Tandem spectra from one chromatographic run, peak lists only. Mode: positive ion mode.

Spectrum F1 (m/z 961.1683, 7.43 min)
117.086  0.01
133.083  0.01
332.236  0.01
447.301  0.01
563.366  0.01
563.419  0.01
679.459  0.01
737.495  0.01
738.519  0.01
853.597  0.01
854.634  0.01
865.096  0.01
911.627  0.01
958.178  0.02
958.695  0.04
959.187  0.02
959.656  0.02
961.167  1.00

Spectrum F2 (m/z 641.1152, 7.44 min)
81.026  0.40
117.088  0.65
186.121  0.67
215.147  0.47
247.828  1.00
248.164  0.45
267.178  0.54
325.199  0.45
380.247  0.61
389.255  0.48
409.266  0.65
409.767  0.49
438.285  0.75
447.294  0.65
467.306  0.74
467.811  0.48
496.335  0.55
621.422  0.42

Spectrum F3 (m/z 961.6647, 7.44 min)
157.122  0.01
159.136  0.01
186.124  0.01
291.211  0.01
447.292  0.02
621.415  0.02
679.460  0.01
911.626  0.01
952.981  0.01
957.635  0.01
958.193  0.04
958.313  0.02
958.690  0.05
959.194  0.03
959.697  0.02
960.049  0.01
960.114  0.01
961.668  1.00

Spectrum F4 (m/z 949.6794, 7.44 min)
175.130  0.47
215.145  0.48
244.165  0.67
273.189  1.00
302.207  0.68
331.224  0.45
360.251  0.43
447.289  0.73
505.340  0.48
563.376  0.62
621.420  0.78
679.470  0.42
737.503  0.89
738.507  0.44
795.536  0.47
796.540  0.43
853.578  0.49
911.628  0.65

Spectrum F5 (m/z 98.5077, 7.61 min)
77.940  0.02
82.996  0.02
86.000  0.03
87.000  0.60
87.907  0.02
88.000  0.05
88.017  0.02
90.943  0.08
95.016  0.05
95.985  0.03
96.005  1.00
97.006  0.05

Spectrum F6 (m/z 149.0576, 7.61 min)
103.071  0.05
105.030  0.32
113.960  0.05
116.969  0.06
122.974  0.07
124.974  0.08
125.032  0.08
145.967  0.05
149.058  1.00

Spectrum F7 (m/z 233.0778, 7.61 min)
100.967  0.06
105.029  0.13
141.005  0.08
149.938  0.07
154.953  0.07
163.022  0.06
178.998  0.12
186.928  0.07
186.966  0.08
192.985  0.06
197.018  0.11
208.879  0.09
209.067  0.13
210.935  0.07
215.023  0.08
221.888  0.08
226.956  0.12
233.078  1.00

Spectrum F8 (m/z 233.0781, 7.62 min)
91.945  0.05
105.032  0.11
131.971  0.06
166.074  0.05
168.946  0.05
180.977  0.04
185.923  0.04
187.963  0.05
189.039  0.05
192.915  0.04
192.976  0.15
198.021  0.05
203.921  0.04
207.052  0.11
209.067  0.21
212.988  0.05
215.023  0.14
233.078  1.00

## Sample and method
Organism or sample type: Homo sapiens
Instrument: maXis
Sample: clinical group: healthy; material: skin
Title: DrugMetabolism
